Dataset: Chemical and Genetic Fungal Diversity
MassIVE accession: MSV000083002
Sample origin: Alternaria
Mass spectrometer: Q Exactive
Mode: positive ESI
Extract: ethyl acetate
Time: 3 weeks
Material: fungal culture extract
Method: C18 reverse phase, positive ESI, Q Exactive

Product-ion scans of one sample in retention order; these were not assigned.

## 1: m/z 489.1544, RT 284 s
strong (>30%): 392.065 448.128
medium (5-30%): 336.003 393.068 345.016 449.131 374.055
weak (<5%): 350.055 278.982 391.057 334.995 180.101

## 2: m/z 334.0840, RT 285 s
strong (>30%): 293.057 288.052 270.042
medium (5-30%): 334.084 311.068 158.974 294.060 252.030 289.055 176.984
weak (<5%): 271.045 257.080 293.993 123.044

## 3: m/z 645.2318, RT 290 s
strong (>30%): 448.128 392.065
medium (5-30%): 336.003 449.131 393.068 345.016
weak (<5%): 374.055 207.098 350.055 177.088 334.995

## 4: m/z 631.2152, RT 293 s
strong (>30%): 434.112 378.050 392.065 448.128
medium (5-30%): 336.004 435.113 345.016 379.053 393.069 360.039 449.130
weak (<5%): 433.106 334.996 163.072

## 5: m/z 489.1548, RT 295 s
strong (>30%): 392.065 448.128
medium (5-30%): 336.003 393.068 449.131 345.016 374.055
weak (<5%): 350.055 278.982 334.995 391.057 180.101

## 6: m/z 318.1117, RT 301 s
strong (>30%): 272.080 290.090
medium (5-30%): 295.096 254.069 273.083
weak (<5%): 277.085 236.058 229.074 313.106 318.113 291.094

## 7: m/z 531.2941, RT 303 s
strong (>30%): 531.291 409.272 513.283 267.174 85.065 113.059 297.220
medium (5-30%): 299.174 455.241 95.049 123.080 220.094 335.219 391.262

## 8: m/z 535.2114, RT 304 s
strong (>30%): 337.159 535.211
medium (5-30%): 177.088 207.098 461.211 283.151 338.161
weak (<5%): 500.261 329.171 369.184 397.181 416.177

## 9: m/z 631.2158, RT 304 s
strong (>30%): 434.112 378.050 392.065 448.128
medium (5-30%): 336.003 435.115 345.016 379.052 393.069
weak (<5%): 360.039 449.132 334.995 336.041 374.056

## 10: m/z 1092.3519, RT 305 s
strong (>30%): 392.065 448.127
medium (5-30%): 336.003 449.130 393.068 345.015
weak (<5%): 374.055 350.055 334.994 419.089 278.982 390.070

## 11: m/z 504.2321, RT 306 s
strong (>30%): 177.088 396.153 366.143
medium (5-30%): 179.104 164.070 165.088 364.127 167.104 397.156 472.205 485.286 504.235 382.137 486.287

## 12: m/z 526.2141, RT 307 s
strong (>30%): 337.159 526.213
medium (5-30%): 485.286 338.161 212.045
weak (<5%): 436.228 177.088 207.099 198.112 382.158 458.212 360.177 330.154 430.294

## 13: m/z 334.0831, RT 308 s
strong (>30%): 293.057 334.080 288.052 270.042
medium (5-30%): 311.068 158.974 294.060 315.064 273.054 304.072 252.030 289.054 305.077 293.993

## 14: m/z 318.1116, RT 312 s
strong (>30%): 272.080
medium (5-30%): 290.090 295.096 254.069 273.083 277.085
weak (<5%): 236.057 318.113 313.106 229.074 278.050 211.064 291.093 123.044

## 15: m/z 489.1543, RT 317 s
strong (>30%): 392.065 448.128
medium (5-30%): 336.003 393.068 449.131 345.016 374.055
weak (<5%): 350.055 334.995 278.982 391.057 419.089

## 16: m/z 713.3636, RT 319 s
strong (>30%): 651.328 337.159
medium (5-30%): 369.185 652.330 207.098 413.211 177.088 683.353 261.106 338.161
weak (<5%): 293.133 381.184 684.355 370.186

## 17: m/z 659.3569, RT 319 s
strong (>30%): 207.098 177.088 283.151
medium (5-30%): 163.072 253.140 269.135 239.124 301.161
weak (<5%): 208.102 178.092 284.153 237.109 223.130 377.213

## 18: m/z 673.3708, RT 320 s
strong (>30%): 177.088 207.098 283.151
medium (5-30%): 301.161 369.202 253.140
weak (<5%): 208.102 178.092 377.214 229.156 284.153 269.134 329.192

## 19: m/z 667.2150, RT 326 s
strong (>30%): 448.128 392.065
medium (5-30%): 163.024 336.003 449.131 667.214 393.068 345.016
weak (<5%): 374.055 350.055 470.109

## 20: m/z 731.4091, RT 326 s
strong (>30%): 385.198 369.203
medium (5-30%): 245.151 229.156 386.201 163.036 370.206
weak (<5%): 419.175 246.154

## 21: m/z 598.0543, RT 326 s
strong (>30%): 598.054
medium (5-30%): 391.070 307.013 392.075 335.008
weak (<5%): 555.035 363.075 345.004 363.015 579.226 308.016 432.097 409.081 279.126

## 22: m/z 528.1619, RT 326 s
strong (>30%): 486.153 468.143
medium (5-30%): 487.157 469.146 86.096
weak (<5%): 345.075 373.070 487.300

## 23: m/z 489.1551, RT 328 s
strong (>30%): 392.065 448.128
medium (5-30%): 336.003 393.068 449.131 345.016 374.055
weak (<5%): 350.055 278.982 334.995 391.057 180.101 337.006 280.049

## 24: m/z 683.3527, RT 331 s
strong (>30%): 337.158
medium (5-30%): 369.185 683.352 338.161

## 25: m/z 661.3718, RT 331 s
strong (>30%): 207.098 177.088 283.151
medium (5-30%): 301.161 315.177 284.153 253.140 208.102
weak (<5%): 163.072 269.135 239.125 178.092

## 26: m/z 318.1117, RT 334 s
strong (>30%): 272.080
medium (5-30%): 290.091 295.096 254.069 277.086 273.083 318.113
weak (<5%): 299.200 60.045 313.107 236.057 147.116 81.070 229.074

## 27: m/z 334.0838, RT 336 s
strong (>30%): 293.057 334.081 288.052 270.042
medium (5-30%): 311.068 294.060 293.992 158.973 289.053 252.030
weak (<5%): 176.984 271.044 292.989 265.998

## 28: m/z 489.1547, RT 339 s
strong (>30%): 392.065 448.128
medium (5-30%): 336.003 393.068 449.131 345.015 374.055
weak (<5%): 350.055 278.982 334.995

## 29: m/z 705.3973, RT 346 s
strong (>30%): 207.098 177.088 283.151
medium (5-30%): 301.161 377.213 359.203 284.153 253.140
weak (<5%): 208.102 178.092 329.192 269.135

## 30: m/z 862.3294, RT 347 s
strong (>30%): 392.065 448.128
medium (5-30%): 311.044 336.003 449.131 119.085 393.068 345.016
weak (<5%): 374.055 230.982 531.154 337.059 397.081 212.971
